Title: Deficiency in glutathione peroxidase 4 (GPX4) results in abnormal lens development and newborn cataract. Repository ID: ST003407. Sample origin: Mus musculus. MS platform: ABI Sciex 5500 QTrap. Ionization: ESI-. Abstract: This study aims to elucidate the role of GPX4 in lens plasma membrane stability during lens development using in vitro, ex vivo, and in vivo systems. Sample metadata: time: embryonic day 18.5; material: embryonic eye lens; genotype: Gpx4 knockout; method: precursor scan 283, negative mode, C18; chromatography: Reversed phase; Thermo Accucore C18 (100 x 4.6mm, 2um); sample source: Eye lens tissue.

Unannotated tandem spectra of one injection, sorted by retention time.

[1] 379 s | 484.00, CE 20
mzs = [483.94, 311.12, 443.94, 463.92, 335.95, 403.92, 484.26, 301.06, 395.95, 300.01];
intensities = [100, 64, 61, 30, 25, 23, 23, 22, 22, 22];

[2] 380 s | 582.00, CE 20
mzs = [305.03, 581.95, 541.97, 324.96, 422.12, 561.91, 342.01, 521.90, 358.01, 563.91];
intensities = [100, 75, 43, 38, 27, 26, 25, 24, 21, 21];

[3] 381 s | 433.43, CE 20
mzs = [172.10, 214.17, 373.01, 156.10, 353.01, 412.97, 392.95, 328.96, 387.18, 332.99];
intensities = [100, 99, 21, 12, 10, 9, 8, 7, 6, 4];

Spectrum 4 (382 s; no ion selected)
mzs = [480.31, 568.59, 508.15];
intensities = [100, 15, 1];

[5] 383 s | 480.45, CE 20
mzs = [283.25, 480.22, 196.07, 283.88];
intensities = [100, 9, 4, 2];

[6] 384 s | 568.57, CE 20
mzs = [283.25, 508.26, 568.89, 303.13, 508.68, 340.92, 509.12, 529.05, 548.80, 424.88];
intensities = [100, 45, 3, 3, 3, 2, 2, 2, 2, 2];

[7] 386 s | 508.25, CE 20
mzs = [283.26, 507.92, 508.25, 283.63, 488.03, 490.71, 447.93, 427.90, 407.94, 231.07];
intensities = [100, 12, 8, 7, 6, 6, 5, 4, 4, 3];

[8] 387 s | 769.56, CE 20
mzs = [769.93, 334.29, 769.36, 456.85, 301.02, 566.61, 472.89, 452.90, 563.91, 598.05];
intensities = [100, 50, 37, 34, 32, 32, 30, 29, 29, 24];

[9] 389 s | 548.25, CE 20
mzs = [547.90, 283.21, 427.94, 404.02, 502.26, 364.03, 383.93, 527.96, 379.95, 447.90];
intensities = [100, 70, 37, 27, 26, 23, 22, 22, 21, 21];

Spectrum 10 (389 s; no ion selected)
mzs = [569.07, 480.30, 429.00, 508.17, 447.29];
intensities = [100, 85, 66, 22, 7];

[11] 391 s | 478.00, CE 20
mzs = [477.93, 281.20, 377.97, 437.97, 314.00, 417.95, 306.05, 193.03, 221.02, 459.79];
intensities = [100, 35, 29, 28, 26, 26, 25, 25, 22, 22];

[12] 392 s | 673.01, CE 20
mzs = [672.90, 612.90, 652.90, 592.95, 468.99, 488.88, 552.95, 406.95, 443.01, 448.95];
intensities = [100, 36, 31, 27, 26, 25, 22, 21, 21, 20];

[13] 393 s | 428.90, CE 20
mzs = [428.93, 368.98, 408.97, 388.96, 305.06, 348.97, 328.94, 323.02, 324.97, 264.95];
intensities = [100, 37, 35, 31, 25, 20, 14, 12, 12, 8];

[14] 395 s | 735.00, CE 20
mzs = [734.88, 634.90, 531.01, 550.90, 442.88, 614.90, 654.90, 470.90, 490.96, 694.87];
intensities = [100, 38, 37, 37, 32, 30, 29, 28, 27, 26];

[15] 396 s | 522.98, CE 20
mzs = [522.90, 378.99, 462.95, 442.93, 398.95, 482.99, 318.98, 358.99, 382.98, 502.94];
intensities = [100, 43, 39, 29, 24, 23, 23, 22, 20, 20];

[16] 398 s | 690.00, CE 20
mzs = [689.91, 570.01, 445.92, 465.95, 649.88, 585.87, 589.90, 543.87, 671.95, 373.97];
intensities = [100, 36, 32, 32, 32, 29, 29, 28, 28, 27];

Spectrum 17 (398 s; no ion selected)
mzs = [510.00, 466.00, 568.20, 490.00, 789.71];
intensities = [100, 67, 67, 33, 25];

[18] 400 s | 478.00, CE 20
mzs = [477.97, 437.96, 459.72, 221.01, 201.01, 417.98, 457.89, 397.93, 353.99, 314.04];
intensities = [100, 30, 28, 27, 25, 25, 21, 21, 19, 19];

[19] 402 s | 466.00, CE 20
mzs = [465.95, 405.97, 445.93, 302.02, 321.99, 360.02, 341.97, 425.95, 365.97, 385.95];
intensities = [100, 25, 24, 23, 21, 19, 18, 18, 13, 13];

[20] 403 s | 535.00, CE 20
mzs = [534.90, 514.91, 434.92, 390.94, 474.92, 307.02, 454.90, 351.03, 494.91, 410.94];
intensities = [100, 42, 31, 29, 27, 25, 24, 22, 20, 20];

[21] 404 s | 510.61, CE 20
mzs = [510.92, 430.92, 490.94, 386.94, 306.99, 346.99, 254.96, 366.98, 510.32, 364.97];
intensities = [100, 44, 41, 40, 37, 37, 35, 34, 33, 29];

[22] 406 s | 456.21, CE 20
mzs = [455.99, 395.96, 412.19, 312.05, 331.96, 356.01, 376.00, 435.99, 336.00, 437.95];
intensities = [100, 36, 32, 31, 30, 23, 20, 20, 16, 16];

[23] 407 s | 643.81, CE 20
mzs = [643.90, 623.88, 300.05, 334.05, 603.94, 479.91, 419.90, 504.00, 483.90, 583.90];
intensities = [100, 41, 35, 33, 32, 32, 30, 29, 28, 28];

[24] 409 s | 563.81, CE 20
mzs = [563.90, 543.95, 563.52, 503.92, 266.99, 388.02, 372.02, 370.99, 286.96, 523.91];
intensities = [100, 51, 46, 43, 41, 24, 23, 23, 22, 22];

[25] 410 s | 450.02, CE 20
mzs = [193.00, 449.93, 450.18, 410.00, 318.01, 404.23, 413.78, 389.93, 212.96, 349.98];
intensities = [100, 97, 75, 32, 27, 26, 25, 24, 23, 23];

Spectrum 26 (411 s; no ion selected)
mzs = [477.00, 579.75, 601.00, 550.43, 427.40, 789.29];
intensities = [100, 45, 36, 30, 18, 18];

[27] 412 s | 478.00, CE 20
mzs = [478.09, 209.10, 210.10, 315.09, 314.13, 284.13, 163.12, 164.14, 283.14, 178.12];
intensities = [100, 81, 60, 59, 42, 34, 28, 26, 17, 12];

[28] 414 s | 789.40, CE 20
mzs = [437.19, 419.18, 420.20, 438.19, 702.36, 283.21, 524.95, 284.27, 417.20, 152.99];
intensities = [100, 93, 62, 52, 49, 33, 31, 21, 21, 18];

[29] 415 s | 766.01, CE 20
mzs = [565.53, 765.87, 563.54, 574.00, 563.90, 745.86, 625.96, 766.32, 435.08, 465.87];
intensities = [100, 77, 51, 49, 45, 42, 37, 36, 33, 32];

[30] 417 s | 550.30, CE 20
mzs = [549.98, 367.00, 530.89, 529.95, 509.95, 319.02, 426.94, 550.22, 490.90, 489.90];
intensities = [100, 67, 60, 54, 47, 47, 46, 46, 43, 42];

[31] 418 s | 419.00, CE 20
mzs = [418.95, 200.14, 172.11, 378.95, 398.92, 338.98, 358.95, 315.03, 255.01, 294.98];
intensities = [100, 58, 50, 40, 31, 29, 20, 18, 12, 12];

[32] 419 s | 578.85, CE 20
mzs = [578.91, 346.95, 458.94, 434.96, 368.98, 374.95, 438.93, 394.99, 518.99, 414.95];
intensities = [100, 59, 47, 45, 41, 33, 32, 31, 30, 29];

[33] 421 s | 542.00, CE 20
mzs = [541.91, 521.92, 501.96, 441.99, 421.94, 415.96, 335.16, 378.02, 496.43, 456.01];
intensities = [100, 50, 47, 28, 27, 26, 25, 24, 23, 22];

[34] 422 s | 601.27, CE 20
mzs = [600.99, 465.14, 601.25, 560.93, 436.92, 520.91, 540.96, 580.92, 377.20, 373.00];
intensities = [100, 84, 42, 39, 35, 34, 31, 28, 27, 25];

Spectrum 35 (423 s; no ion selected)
mzs = [597.09, 480.00, 406.60, 401.50, 643.29];
intensities = [100, 67, 50, 33, 25];

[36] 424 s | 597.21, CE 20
mzs = [596.92, 432.91, 392.96, 412.89, 452.93, 339.18, 283.09, 456.93, 551.51, 451.00];
intensities = [100, 87, 82, 82, 80, 64, 61, 53, 52, 50];

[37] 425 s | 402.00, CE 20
mzs = [401.98, 304.24, 381.99, 322.04, 314.09, 229.09, 318.07, 361.92, 297.99, 373.89];
intensities = [100, 42, 30, 22, 17, 14, 12, 11, 11, 11];

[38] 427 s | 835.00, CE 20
mzs = [794.97, 834.83, 448.90, 506.89, 674.95, 527.01, 626.94, 670.91, 306.93, 669.05];
intensities = [100, 71, 41, 39, 39, 37, 37, 34, 32, 32];

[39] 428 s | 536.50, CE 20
mzs = [372.95, 496.94, 392.92, 476.89, 516.98, 352.96, 412.93, 436.94, 456.91, 450.90];
intensities = [100, 60, 57, 56, 51, 40, 38, 32, 27, 26];

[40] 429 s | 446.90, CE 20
mzs = [446.95, 426.90, 346.94, 323.00, 406.99, 366.94, 303.02, 386.94, 341.04, 305.00];
intensities = [100, 43, 42, 33, 28, 27, 21, 16, 14, 12];

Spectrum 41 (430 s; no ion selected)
mzs = [470.00, 597.50, 428.60, 418.50];
intensities = [100, 76, 29, 10];

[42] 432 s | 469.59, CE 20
mzs = [469.93, 352.87, 449.95, 469.22, 409.94, 303.26, 402.04, 346.01, 369.94, 330.02];
intensities = [100, 53, 53, 43, 28, 23, 23, 21, 19, 17];

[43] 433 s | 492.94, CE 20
mzs = [492.92, 472.92, 452.93, 432.95, 392.93, 328.95, 373.00, 319.00, 348.99, 412.92];
intensities = [100, 48, 34, 25, 15, 15, 15, 13, 13, 12];

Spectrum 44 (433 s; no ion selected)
mzs = [429.25, 406.67, 689.60, 589.00];
intensities = [100, 93, 40, 27];

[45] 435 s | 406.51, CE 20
mzs = [406.21, 366.95, 346.98, 292.89, 386.95, 310.93, 301.01, 342.96, 388.96, 322.96];
intensities = [100, 95, 86, 80, 76, 58, 55, 54, 49, 43];

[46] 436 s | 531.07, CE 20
mzs = [530.91, 450.92, 366.95, 347.05, 490.92, 470.93, 386.95, 510.90, 340.95, 406.91];
intensities = [100, 37, 33, 28, 25, 21, 20, 19, 18, 18];

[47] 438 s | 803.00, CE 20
mzs = [802.89, 598.94, 618.92, 762.91, 518.96, 440.91, 538.92, 411.08, 742.90, 682.93];
intensities = [100, 51, 47, 42, 40, 36, 36, 32, 31, 29];

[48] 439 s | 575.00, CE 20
mzs = [574.90, 534.91, 390.97, 554.89, 370.95, 494.91, 410.94, 514.92, 351.00, 430.94];
intensities = [100, 35, 34, 31, 28, 28, 27, 25, 25, 24];

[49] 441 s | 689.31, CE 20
mzs = [688.92, 474.25, 425.07, 464.96, 524.95, 668.87, 648.87, 344.96, 405.01, 476.95];
intensities = [100, 73, 54, 51, 50, 43, 41, 40, 40, 40];

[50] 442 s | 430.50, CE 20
mzs = [410.93, 390.95, 326.95, 412.75, 306.95, 370.98, 350.95, 346.96, 330.98, 286.96];
intensities = [100, 78, 53, 50, 39, 39, 25, 22, 21, 19];

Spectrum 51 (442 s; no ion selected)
mzs = [665.12];
intensities = [100];

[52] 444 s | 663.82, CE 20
mzs = [366.97, 663.92, 623.91, 643.95, 603.87, 480.00, 459.90, 325.11, 523.93, 432.05];
intensities = [100, 100, 48, 44, 43, 37, 37, 31, 30, 28];

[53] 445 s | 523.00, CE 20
mzs = [522.90, 378.97, 398.97, 502.90, 462.91, 418.92, 482.95, 382.97, 403.07, 299.00];
intensities = [100, 51, 47, 39, 29, 28, 26, 24, 23, 22];

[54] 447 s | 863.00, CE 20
mzs = [578.91, 516.95, 542.95, 412.95, 538.92, 862.82, 507.91, 554.91, 572.90, 842.91];
intensities = [100, 72, 62, 56, 54, 54, 51, 51, 46, 46];

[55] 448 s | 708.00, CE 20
mzs = [707.94, 316.02, 523.94, 583.95, 563.87, 443.97, 324.05, 567.90, 455.87, 379.92];
intensities = [100, 41, 41, 39, 36, 34, 33, 33, 31, 28];

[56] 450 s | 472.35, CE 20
mzs = [329.00, 452.97, 472.00, 432.90, 299.23, 326.93, 411.94, 413.01, 362.78, 454.93];
intensities = [100, 87, 87, 62, 47, 47, 45, 43, 40, 39];

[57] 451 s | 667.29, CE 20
mzs = [646.91, 606.91, 503.06, 547.04, 482.98, 438.94, 353.01, 522.88, 667.34, 332.98];
intensities = [100, 79, 64, 63, 56, 49, 45, 45, 42, 38];

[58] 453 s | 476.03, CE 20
mzs = [475.95, 455.96, 415.96, 435.96, 172.11, 395.95, 376.02, 219.01, 302.99, 199.01];
intensities = [100, 26, 22, 22, 16, 15, 14, 14, 14, 12];

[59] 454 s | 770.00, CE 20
mzs = [709.88, 769.86, 452.93, 689.86, 435.99, 649.87, 749.86, 629.87, 412.05, 500.10];
intensities = [100, 90, 70, 70, 65, 65, 65, 62, 52, 52];

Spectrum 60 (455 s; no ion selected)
mzs = [428.60];
intensities = [100];

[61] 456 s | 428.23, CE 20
mzs = [427.95, 168.99, 170.99, 367.96, 407.97, 347.99, 387.97, 143.03, 172.11, 304.02];
intensities = [100, 36, 34, 30, 25, 23, 20, 18, 17, 11];

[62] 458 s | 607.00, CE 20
mzs = [606.89, 586.87, 442.90, 462.94, 481.04, 396.94, 526.94, 546.99, 482.91, 506.94];
intensities = [100, 42, 40, 38, 32, 29, 28, 27, 27, 26];

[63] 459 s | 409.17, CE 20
mzs = [408.94, 304.99, 388.98, 328.95, 368.94, 348.98, 325.05, 301.01, 309.03, 344.90];
intensities = [100, 39, 25, 25, 24, 19, 13, 10, 9, 9];

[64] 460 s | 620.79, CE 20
mzs = [620.92, 352.96, 600.95, 436.93, 396.92, 476.93, 496.91, 416.95, 380.97, 457.04];
intensities = [100, 38, 37, 36, 31, 27, 26, 25, 23, 23];

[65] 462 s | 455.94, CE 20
mzs = [455.94, 415.94, 395.97, 435.91, 312.01, 355.97, 376.05, 351.95, 331.98, 437.72];
intensities = [100, 37, 36, 32, 26, 17, 16, 13, 13, 13];

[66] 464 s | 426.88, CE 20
mzs = [426.92, 406.92, 366.96, 386.91, 346.93, 302.96, 322.99, 327.04, 282.99, 342.98];
intensities = [100, 39, 28, 23, 21, 19, 17, 16, 13, 11];

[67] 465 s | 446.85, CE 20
mzs = [446.93, 406.94, 426.91, 303.01, 322.99, 347.02, 386.95, 343.03, 340.98, 326.91];
intensities = [100, 34, 33, 21, 18, 17, 15, 14, 13, 12];

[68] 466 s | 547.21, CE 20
mzs = [546.94, 362.98, 391.02, 466.89, 323.04, 506.90, 343.01, 426.90, 315.05, 402.90];
intensities = [100, 50, 41, 41, 40, 39, 33, 31, 30, 30];

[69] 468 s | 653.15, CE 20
mzs = [652.93, 632.95, 592.95, 532.85, 572.90, 408.94, 428.95, 458.89, 468.89, 488.96];
intensities = [100, 42, 33, 31, 24, 23, 23, 21, 21, 21];

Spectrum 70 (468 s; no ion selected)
mzs = [490.00, 600.00, 406.71];
intensities = [100, 60, 40];

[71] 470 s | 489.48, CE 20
mzs = [489.22, 283.10, 469.94, 428.93, 389.94, 409.96, 408.92, 358.94, 429.89, 344.97];
intensities = [100, 54, 28, 22, 19, 18, 17, 14, 14, 13];

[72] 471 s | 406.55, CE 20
mzs = [406.93, 366.98, 386.98, 292.89, 327.00, 346.96, 310.93, 322.98, 318.97, 388.86];
intensities = [100, 40, 38, 26, 26, 22, 21, 19, 15, 13];

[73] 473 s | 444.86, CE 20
mzs = [444.92, 364.95, 424.92, 384.97, 301.03, 404.93, 320.99, 281.01, 318.94, 325.02];
intensities = [100, 30, 29, 29, 28, 25, 14, 14, 11, 11];

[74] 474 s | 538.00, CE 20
mzs = [281.25, 537.95, 282.26, 517.93, 255.25, 477.97, 373.95, 538.33, 497.92, 353.98];
intensities = [100, 74, 54, 43, 40, 40, 32, 31, 27, 23];

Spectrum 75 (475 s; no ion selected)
mzs = [455.79];
intensities = [100];

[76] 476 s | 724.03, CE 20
mzs = [723.87, 703.90, 643.86, 539.89, 499.94, 683.94, 283.23, 663.95, 583.92, 389.86];
intensities = [100, 31, 30, 30, 28, 25, 21, 21, 20, 19];

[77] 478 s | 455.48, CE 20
mzs = [172.11, 173.09, 307.09, 311.01, 312.04, 415.95, 409.20, 290.96, 395.93, 350.98];
intensities = [100, 48, 37, 35, 34, 32, 32, 30, 26, 23];

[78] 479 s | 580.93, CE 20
mzs = [580.91, 520.93, 540.93, 560.95, 500.94, 416.96, 396.97, 436.92, 480.87, 356.99];
intensities = [100, 56, 43, 43, 40, 38, 33, 32, 27, 25];

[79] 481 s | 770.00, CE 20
mzs = [769.83, 569.98, 411.02, 352.96, 476.05, 378.00, 497.88, 605.90, 553.95, 564.00];
intensities = [100, 68, 62, 58, 46, 42, 42, 38, 37, 37];

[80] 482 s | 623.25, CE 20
mzs = [622.91, 542.91, 379.00, 623.31, 582.89, 398.99, 438.90, 356.98, 418.92, 430.89];
intensities = [100, 34, 31, 29, 29, 28, 25, 25, 25, 23];

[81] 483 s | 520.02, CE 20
mzs = [519.96, 502.11, 360.12, 355.95, 335.95, 312.01, 479.95, 396.07, 439.93, 474.26];
intensities = [100, 65, 61, 53, 42, 41, 34, 33, 31, 31];

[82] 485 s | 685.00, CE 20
mzs = [684.90, 644.94, 416.99, 452.90, 460.99, 468.86, 664.86, 396.92, 520.91, 584.95];
intensities = [100, 54, 44, 42, 42, 39, 37, 36, 36, 35];

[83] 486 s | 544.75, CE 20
mzs = [544.93, 524.95, 360.99, 381.01, 464.89, 484.90, 400.96, 328.98, 336.98, 418.95];
intensities = [100, 50, 45, 40, 40, 39, 31, 28, 27, 27];

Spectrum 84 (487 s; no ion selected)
mzs = [723.84, 989.31, 478.00, 408.00, 496.00, 507.12, 449.50];
intensities = [100, 23, 15, 13, 13, 10, 3];

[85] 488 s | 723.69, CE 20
mzs = [723.45, 283.25, 457.25, 724.08, 284.21, 643.85, 449.00, 360.11, 360.91, 434.05];
intensities = [100, 93, 17, 3, 3, 2, 2, 1, 1, 1];

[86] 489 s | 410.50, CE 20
mzs = [390.95, 351.01, 370.94, 306.97, 326.99, 410.20, 199.08, 258.99, 303.04, 331.00];
intensities = [100, 88, 72, 46, 45, 31, 28, 27, 24, 22];

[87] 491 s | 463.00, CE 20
mzs = [462.95, 133.02, 422.91, 442.90, 318.95, 402.97, 338.99, 299.02, 382.94, 323.02];
intensities = [100, 80, 47, 46, 44, 40, 33, 30, 29, 26];

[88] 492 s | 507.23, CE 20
mzs = [255.21, 506.99, 359.04, 283.36, 366.95, 343.03, 303.02, 466.88, 402.95, 446.95];
intensities = [100, 44, 18, 17, 17, 16, 16, 16, 14, 14];

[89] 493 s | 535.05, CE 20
mzs = [534.92, 494.91, 370.96, 390.91, 474.91, 514.90, 410.95, 414.90, 350.95, 330.98];
intensities = [100, 37, 34, 34, 34, 29, 28, 27, 26, 24];

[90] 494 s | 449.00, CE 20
mzs = [448.91, 408.97, 428.91, 304.97, 388.96, 324.98, 368.93, 344.96, 449.33, 340.95];
intensities = [100, 51, 48, 39, 30, 27, 24, 22, 18, 18];

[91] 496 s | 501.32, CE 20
mzs = [500.96, 356.96, 376.94, 337.00, 316.99, 460.92, 480.96, 440.87, 420.93, 310.99];
intensities = [100, 58, 50, 47, 47, 43, 41, 38, 28, 27];

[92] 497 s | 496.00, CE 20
mzs = [495.94, 199.04, 219.01, 332.01, 435.94, 415.95, 455.92, 475.93, 392.05, 306.02];
intensities = [100, 55, 44, 37, 34, 31, 31, 25, 25, 22];

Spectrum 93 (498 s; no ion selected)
mzs = [474.29, 506.50, 560.64, 489.50];
intensities = [100, 67, 56, 44];

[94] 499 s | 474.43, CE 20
mzs = [474.24, 394.95, 414.91, 434.92, 221.06, 313.20, 310.96, 370.98, 350.91, 306.96];
intensities = [100, 9, 8, 7, 6, 6, 5, 5, 4, 3];

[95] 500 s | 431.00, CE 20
mzs = [430.93, 410.91, 390.96, 306.96, 351.00, 370.94, 412.79, 346.95, 330.96, 322.99];
intensities = [100, 53, 37, 26, 25, 21, 20, 14, 13, 11];

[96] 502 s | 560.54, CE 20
mzs = [540.90, 520.95, 480.91, 500.90, 376.98, 416.94, 412.91, 476.90, 460.91, 356.98];
intensities = [100, 85, 73, 64, 58, 56, 53, 48, 46, 45];

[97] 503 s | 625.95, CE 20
mzs = [625.88, 119.02, 605.90, 453.14, 545.90, 585.87, 505.91, 394.02, 565.88, 402.00];
intensities = [100, 49, 40, 38, 32, 26, 25, 22, 21, 20];

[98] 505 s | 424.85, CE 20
mzs = [368.19, 369.17, 424.92, 404.95, 207.19, 365.01, 368.88, 384.96];
intensities = [100, 5, 4, 3, 3, 2, 1, 1];

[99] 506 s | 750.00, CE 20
mzs = [749.89, 505.94, 689.92, 352.94, 585.87, 709.85, 649.89, 360.01, 459.98, 545.92];
intensities = [100, 32, 31, 31, 27, 26, 24, 23, 23, 23];

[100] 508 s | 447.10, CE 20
mzs = [446.92, 406.97, 426.89, 322.99, 366.95, 302.97, 386.95, 343.00, 282.97, 359.00];
intensities = [100, 56, 53, 46, 41, 33, 32, 29, 28, 24];
